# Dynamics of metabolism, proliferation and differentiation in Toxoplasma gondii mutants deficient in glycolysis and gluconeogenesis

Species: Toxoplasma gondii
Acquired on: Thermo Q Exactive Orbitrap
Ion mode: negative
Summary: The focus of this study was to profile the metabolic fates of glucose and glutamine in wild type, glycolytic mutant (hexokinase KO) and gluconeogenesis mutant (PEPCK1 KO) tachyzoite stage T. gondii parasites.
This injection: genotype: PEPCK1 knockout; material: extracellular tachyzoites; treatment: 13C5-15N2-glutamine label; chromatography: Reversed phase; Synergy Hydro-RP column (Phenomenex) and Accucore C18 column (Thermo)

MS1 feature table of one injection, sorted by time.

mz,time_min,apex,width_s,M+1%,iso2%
323.029,1.28,8.6e4,8,-,-
528.883,1.28,8.6e4,3,-,-
185.092,1.28,8.5e4,5,-,-
282.084,1.28,7.8e4,2,-,-
292.818,1.28,6.7e4,4,-,-
312.095,1.28,6.4e4,3,-,-
159.859,1.29,8.6e4,4,-,-
293.991,1.29,6.6e4,5,-,-
160.862,1.29,6.6e4,2,-,-
326.172,1.29,6.2e4,5,-,-
294.001,1.29,6.0e4,2,-,-
222.915,1.29,1.3e5,20,-,-
272.031,1.29,9.9e4,3,-,-
165.018,1.29,7.9e4,5,-,-
346.775,1.29,7.5e4,2,-,-
294.824,1.29,7.2e4,5,-,-
177.018,1.29,7.0e4,2,-,-
275.068,1.29,7.0e4,5,-,-
289.021,1.29,6.9e4,2,-,-
257.000,1.29,6.1e4,3,-,-
425.040,1.29,6.0e4,2,-,-
215.009,1.29,1.3e5,3,-,-
294.815,1.29,6.9e4,6,-,-
167.836,1.29,6.8e4,7,-,-
253.998,1.30,7.9e4,9,-,-
136.916,1.30,7.4e4,6,-,-
292.871,1.30,6.3e4,5,-,-
122.035,1.30,2.4e5,9,-,-
157.862,1.30,1.2e5,22,-,-
163.846,1.30,1.0e5,13,-,-
274.887,1.30,9.4e4,11,-,-
172.940,1.30,7.0e4,5,-,-
177.844,1.30,6.6e4,3,-,-
146.996,1.31,1.5e5,13,-,-
119.946,1.31,9.1e4,7,-,-
122.906,1.31,7.2e4,8,-,-
211.133,1.31,6.6e4,5,-,-
148.993,1.31,6.2e4,2,-,-
194.946,1.31,8.5e4,10,-,-
222.886,1.31,6.2e4,7,-,-
161.011,1.32,6.4e4,2,-,-
216.928,1.32,1.9e5,19,-,-
196.811,1.32,1.9e5,8,-,-
179.840,1.32,1.4e5,11,-,-
125.872,1.32,7.0e4,4,-,-
250.833,1.32,6.6e4,6,-,-
216.918,1.33,2.8e5,15,-,-
606.075,1.33,2.4e5,10,-,-
154.897,1.33,1.9e5,22,-,-
335.059,1.33,1.8e5,11,-,-
156.895,1.33,1.5e5,14,-,-
176.900,1.33,1.4e5,8,-,-
122.893,1.33,9.4e4,14,-,-
296.860,1.33,7.4e4,6,-,-
214.874,1.33,6.8e4,3,-,-
238.901,1.33,6.3e4,7,-,-
221.851,1.33,6.2e4,1,-,-
156.915,1.33,2.1e5,12,-,-
216.898,1.33,7.5e4,17,-,-
414.999,1.33,7.3e4,8,-,-
138.920,1.33,6.3e4,4,-,-
244.985,1.34,6.5e4,9,-,-
181.837,1.36,1.4e5,10,-,-
216.909,1.36,1.4e5,25,-,-
222.842,1.36,7.6e4,8,-,-
232.026,1.36,6.2e4,4,-,-
203.798,1.36,8.4e4,3,-,-
274.878,1.37,1.2e5,7,-,-
161.849,1.37,8.6e4,13,-,-
221.842,1.37,6.5e4,5,-,-
357.021,1.38,7.7e4,8,-,-
215.868,1.39,3.0e5,26,-,-
219.845,1.39,9.9e4,27,-,-
217.865,1.39,1.9e5,20,-,-
259.816,1.40,2.6e5,11,-,-
256.822,1.40,7.0e4,7,-,-
154.973,1.45,2.9e5,11,-,-
197.902,1.45,8.3e4,23,-,-
240.982,1.45,6.3e4,7,-,-
186.865,1.51,9.5e4,38,-,-
227.905,1.52,6.8e4,14,-,-
221.800,1.53,9.3e4,10,-,-
225.013,1.54,7.8e4,9,-,-
265.851,1.57,1.1e5,87,-,-
267.848,1.57,8.0e4,85,-,-
254.926,1.57,6.3e4,34,-,-
223.798,1.59,1.4e5,10,-,-
225.796,1.59,7.8e4,12,-,-
281.106,1.64,1.3e5,7,-,-
232.944,1.64,1.1e5,38,-,-
344.147,1.65,6.6e4,6,-,-
196.894,1.65,1.3e5,64,-,-
227.894,1.66,8.3e4,247,-,-
226.927,1.67,1.5e5,65,-,-
134.048,1.74,3.1e5,1,-,-
134.048,1.75,3.1e5,1,-,-
225.088,1.77,2.4e5,8,14,-
299.973,1.78,8.9e4,7,-,-
310.002,1.81,1.8e5,6,18,-
286.091,1.81,8.0e4,6,-,-
196.884,1.82,2.2e5,455,-,-
186.855,1.82,1.4e5,200,-,-
248.909,1.86,7.7e4,50,-,-
264.882,1.89,6.9e4,49,-,-
123.901,1.93,1.6e5,8,-,-
304.097,1.95,1.1e5,9,-,-
121.040,1.98,7.1e4,18,-,-
183.847,2.03,6.6e4,19,-,-
318.113,2.08,1.0e5,8,-,-
187.860,2.11,1.9e5,511,-,-
164.946,2.12,2.8e5,471,-,-
245.114,2.21,1.2e5,8,-,-
287.125,2.24,6.9e4,10,-,-
241.882,2.24,6.1e4,114,-,-
227.140,2.25,7.8e4,16,-,-
226.918,2.27,2.1e5,464,-,-
164.046,2.31,9.1e4,13,-,-
306.085,2.31,1.4e5,9,-,-
373.069,2.33,1.5e5,8,-,-
189.857,2.33,1.3e5,488,-,-
363.040,2.34,7.7e4,8,-,-
342.167,2.37,1.1e5,8,-,-
132.019,2.38,9.6e4,14,-,-
225.796,2.40,6.0e4,9,-,-
112.998,2.44,6.0e4,13,-,-
371.901,2.45,6.4e4,15,-,-
307.856,2.46,8.9e4,195,-,-
387.085,2.62,1.6e5,8,-,-
409.067,2.62,6.1e4,9,-,-
320.101,2.63,1.7e5,9,13,-
207.931,2.64,3.2e5,444,-,-
321.093,2.64,7.3e4,6,-,-
377.056,2.65,6.6e4,9,-,-
112.998,2.79,6.1e4,4,-,-
199.804,2.93,8.9e4,3,-,-
195.810,3.01,1.4e5,5,-,-
199.804,3.01,9.1e4,5,-,-
112.998,3.02,6.7e4,25,-,-
284.114,3.04,7.7e4,41,-,-
225.897,3.27,2.5e5,420,-,-
303.914,3.32,6.8e4,69,-,-
129.055,3.35,2.9e5,139,-,-
239.903,3.35,8.1e4,302,-,-
112.998,3.37,6.1e4,12,-,-
627.406,3.40,1.0e5,2,-,-
146.960,3.46,1.9e5,114,-,-
342.167,3.47,6.7e4,6,-,-
112.998,3.47,6.7e4,11,-,-
197.807,3.53,1.6e5,2,-,-
199.804,3.53,7.4e4,4,-,-
116.024,3.55,7.7e4,19,-,-
297.243,3.59,6.1e4,6,-,-
165.018,3.62,1.7e5,46,-,-
346.162,3.65,1.3e5,7,-,-
112.998,3.68,6.1e4,23,-,-
139.075,3.76,6.2e4,13,-,-
287.125,3.81,1.7e5,7,-,-
301.141,3.81,1.1e5,8,-,-
233.930,3.81,7.6e4,34,-,-
360.178,3.82,1.2e5,7,19,-
197.807,3.84,1.2e5,3,-,-
195.810,3.86,1.0e5,11,-,-
199.804,3.86,6.6e4,7,-,-
326.172,3.95,7.7e4,7,-,-
316.151,3.95,7.1e4,8,-,-
229.874,4.01,6.7e4,175,-,-
111.019,4.03,2.2e5,16,-,-
259.130,4.15,2.5e5,7,-,-
301.140,4.18,7.1e4,7,-,-
225.796,4.26,7.0e4,4,-,-
285.909,4.31,1.1e5,323,-,-
112.998,4.38,6.0e4,2,-,-
145.086,4.40,2.7e5,216,-,-
275.880,4.43,9.3e4,376,-,-
221.800,4.45,9.5e4,3,-,-
112.998,4.46,6.6e4,5,-,-
112.998,4.51,6.0e4,3,-,-
158.081,4.55,8.7e4,22,-,-
197.807,4.57,1.4e5,6,-,-
284.114,4.58,9.2e4,61,-,-
116.024,4.59,1.2e5,14,-,-
232.764,4.64,8.1e4,54,-,-
171.026,4.65,8.7e4,2,-,-
243.135,4.68,1.1e5,7,-,-
261.124,4.68,6.3e4,5,-,-
199.804,4.73,6.9e4,3,-,-
112.998,4.88,6.3e4,21,-,-
195.810,4.96,1.0e5,5,-,-
150.030,4.96,6.7e4,6,-,-
186.113,5.01,6.1e4,21,-,-
112.998,5.05,7.7e4,5,-,-
150.030,5.23,1.2e5,9,-,-
221.800,5.23,1.1e5,5,-,-
150.030,5.25,1.3e5,5,-,-
123.945,5.30,2.4e5,263,-,-
112.998,5.31,7.7e4,6,-,-
129.055,5.33,3.0e5,127,-,-
112.998,5.33,6.6e4,18,-,-
209.045,5.35,9.0e4,10,-,-
289.123,5.49,7.2e4,7,-,-
356.183,5.53,1.5e5,10,-,-
123.901,5.62,1.2e5,2,-,-
225.795,5.62,7.9e4,7,-,-
112.998,5.64,6.1e4,3,-,-
168.874,5.64,6.4e4,4,-,-
207.011,5.68,7.1e4,19,-,-
254.843,5.82,6.4e4,214,-,-
247.962,5.85,7.4e4,101,-,-
112.998,5.87,7.3e4,14,-,-
380.843,5.97,7.3e4,2,-,-
340.188,5.99,1.0e5,10,-,-
112.998,5.99,7.9e4,21,-,-
215.075,5.99,6.6e4,4,-,-
209.045,6.21,8.4e4,16,-,-
112.998,6.29,6.8e4,9,-,-
112.998,6.42,6.8e4,2,-,-
112.998,6.62,7.6e4,5,-,-
371.901,6.62,6.7e4,25,-,-
197.807,6.72,1.1e5,5,-,-
112.998,6.75,6.5e4,7,-,-
112.998,6.84,7.1e4,11,-,-
195.810,6.92,7.3e4,3,-,-
310.857,6.93,2.1e5,635,-,-
326.830,6.93,7.9e4,188,-,-
250.883,6.93,7.3e4,5,-,-
128.877,6.93,3.4e5,358,-,-
129.054,6.93,3.1e5,97,-,-
332.860,6.93,6.7e4,11,-,-
378.845,6.94,1.4e5,467,-,-
256.955,6.94,1.1e5,156,-,-
103.919,6.94,8.5e4,22,-,-
238.871,6.99,6.4e4,33,-,-
197.807,7.02,1.2e5,3,-,-
112.998,7.02,6.2e4,4,-,-
152.977,7.12,3.3e5,13,-,-
112.998,7.12,6.1e4,7,-,-
164.034,7.16,6.8e4,18,-,-
215.075,7.18,7.1e4,7,-,-
278.044,7.25,1.1e5,16,-,-
524.849,7.25,7.1e4,18,-,-
332.997,7.25,6.2e4,12,-,-
316.887,7.26,8.6e4,89,-,-
248.900,7.28,2.0e5,461,-,-
336.859,7.31,1.4e5,520,-,-
112.998,7.31,7.8e4,14,-,-
178.977,7.56,2.2e5,499,-,-
197.807,7.59,1.1e5,3,-,-
112.998,7.61,7.5e4,18,-,-
514.820,7.69,7.0e4,13,-,-
161.875,7.76,7.6e4,171,-,-
128.877,7.76,3.4e5,62,-,-
123.945,7.76,2.6e5,304,-,-
206.972,7.76,2.0e5,445,-,-
264.872,7.76,1.2e5,411,-,-
254.917,7.80,1.2e5,453,-,-
248.887,7.89,2.2e5,590,-,-
123.901,7.94,1.6e5,1,-,-
186.929,7.95,2.2e5,518,-,-
145.014,7.95,6.3e4,11,-,-
180.912,7.96,1.1e5,441,-,-
197.807,7.99,9.9e4,3,-,-
176.900,7.99,6.4e4,9,-,-
312.854,8.01,8.1e4,139,-,-
388.874,8.13,2.2e5,597,-,-
112.998,8.15,9.4e4,38,-,-
311.222,8.19,6.5e4,2,-,-
303.138,8.23,1.5e5,6,-,-
112.998,8.42,8.4e4,5,-,-
112.998,8.46,7.3e4,5,-,-
112.998,8.54,6.7e4,5,-,-
223.798,8.65,2.4e5,3,-,-
297.243,8.66,8.2e4,4,-,-
215.075,8.66,6.2e4,15,-,-
472.833,8.68,8.2e4,23,-,-
209.078,8.76,1.4e5,10,-,-
240.855,8.76,7.3e4,23,-,-
238.858,8.76,1.2e5,36,-,-
277.067,8.77,6.5e4,5,-,-
138.906,8.87,1.3e5,515,-,-
112.998,8.91,7.9e4,17,-,-
176.825,8.92,1.1e5,183,-,-
197.807,8.94,6.3e4,5,-,-
209.078,8.96,1.3e5,14,-,-
128.877,9.07,3.3e5,15,-,-
173.023,9.07,8.4e4,11,-,-
380.842,9.13,6.0e4,21,-,-
112.998,9.17,7.0e4,16,-,-
232.997,9.18,7.6e4,2,-,-
390.240,9.18,6.0e4,16,-,-
158.071,9.23,1.1e5,13,-,-
337.123,9.28,9.4e4,6,-,-
112.998,9.33,8.3e4,7,-,-
112.998,9.42,8.2e4,9,-,-
225.795,9.43,1.3e5,5,-,-
141.018,9.44,1.5e5,30,-,-
182.008,9.48,6.9e4,44,-,-
446.832,9.50,1.0e5,112,-,-
112.998,9.52,6.3e4,3,-,-
158.071,9.53,1.2e5,60,-,-
214.144,9.53,7.1e4,5,-,-
243.123,9.61,9.3e4,13,-,-
197.807,9.61,7.7e4,4,-,-
159.877,9.64,1.3e5,200,-,-
323.133,9.69,2.2e5,2,-,-
215.075,9.69,7.2e4,2,-,-
180.861,9.69,1.8e5,44,-,-
102.947,9.72,6.3e4,56,-,-
178.903,9.75,7.9e4,102,-,-
299.096,9.77,1.3e5,13,-,-
310.142,9.82,9.5e4,13,-,-
320.171,9.83,1.1e5,13,-,-
144.942,9.84,9.2e4,105,-,-
225.795,9.86,2.1e5,6,-,-
123.901,9.86,1.5e5,2,-,-
173.830,9.86,8.7e4,14,-,-
230.986,9.89,8.5e4,11,-,-
294.982,9.89,8.8e4,20,-,-
578.160,9.90,9.2e4,4,39,-
318.871,9.95,7.8e4,107,-,-
174.828,9.99,3.4e5,274,-,-
330.042,9.99,7.8e4,7,-,-
130.874,10.00,6.8e4,62,-,-
408.058,10.01,1.0e5,3,-,-
340.071,10.01,1.7e5,6,-,-
361.150,10.03,9.5e4,10,-,-
294.065,10.03,7.5e4,7,-,-
241.108,10.04,7.5e4,24,-,-
452.849,10.07,6.8e4,24,-,-
151.039,10.08,2.3e5,31,-,-
268.048,10.08,1.5e5,17,-,-
430.860,10.08,6.0e4,6,-,-
188.932,10.11,1.8e5,521,-,-
222.042,10.11,8.7e4,20,-,-
191.931,10.11,8.7e4,78,-,-
374.255,10.14,8.8e4,6,-,-
128.974,10.17,1.0e5,124,-,-
247.007,10.17,8.2e4,11,-,-
294.885,10.18,7.0e4,13,-,-
182.896,10.19,3.1e5,648,-,-
112.998,10.19,6.9e4,9,-,-
306.846,10.19,6.5e4,7,-,-
174.864,10.19,9.6e4,153,-,-
240.855,10.26,6.4e4,6,-,-
228.160,10.30,2.0e5,6,-,-
393.097,10.30,1.8e5,5,24,-
461.085,10.30,1.4e5,5,23,-
383.068,10.30,1.2e5,4,-,-
112.998,10.31,9.1e4,3,-,-
347.091,10.31,7.7e4,4,-,-
141.867,10.31,7.8e4,37,-,-
251.092,10.34,1.9e5,10,-,-
185.844,10.36,1.3e5,94,-,-
215.075,10.36,9.1e4,8,-,-
141.019,10.36,1.2e5,7,-,-
313.111,10.38,1.8e5,11,-,-
178.948,10.39,1.6e5,112,-,-
257.139,10.39,7.6e4,33,-,-
141.019,10.43,8.7e4,3,-,-
369.239,10.46,7.8e4,5,-,-
192.928,10.48,2.2e5,267,-,-
136.871,10.56,1.9e5,287,-,-
213.112,10.56,1.4e5,59,-,-
394.890,10.56,2.8e5,278,-,-
328.903,10.57,8.1e4,15,-,-
387.114,10.61,1.5e5,183,-,-
232.914,10.61,3.3e5,495,-,-
440.889,10.61,1.1e5,36,-,-
627.405,10.62,6.8e4,13,-,-
183.004,10.65,6.3e4,8,-,-
436.877,10.66,9.1e4,49,-,-
374.833,10.66,7.7e4,85,-,-
524.849,10.66,7.4e4,55,-,-
173.044,10.66,6.5e4,37,-,-
316.874,10.67,2.3e5,564,-,-
237.061,10.67,9.1e4,60,-,-
304.914,10.67,2.8e5,617,-,-
384.862,10.67,1.7e5,347,-,-
288.936,10.67,1.2e5,102,-,-
456.861,10.68,1.4e5,379,-,-
138.868,10.72,6.3e4,16,-,-
627.405,10.73,6.2e4,22,-,-
462.878,10.75,9.7e4,30,-,-
168.874,10.75,6.0e4,39,-,-
290.873,10.78,8.2e4,11,-,-
216.131,10.78,1.0e5,7,-,-
514.820,10.79,6.1e4,23,-,-
248.097,10.79,6.0e4,6,-,-
112.998,10.80,1.0e5,27,-,-
237.110,10.80,1.4e5,5,-,-
271.097,10.81,8.7e4,7,-,-
227.793,10.82,6.2e4,7,-,-
347.244,10.87,1.0e5,5,-,-
219.042,10.90,3.3e5,9,-,-
189.931,10.90,2.0e5,244,-,-
256.920,10.90,6.2e4,2,-,-
413.182,10.91,1.1e5,3,-,-
225.149,10.92,1.4e5,9,-,-
280.983,10.92,1.1e5,10,-,-
141.091,10.93,8.6e4,13,-,-
344.979,10.93,2.9e5,11,-,-
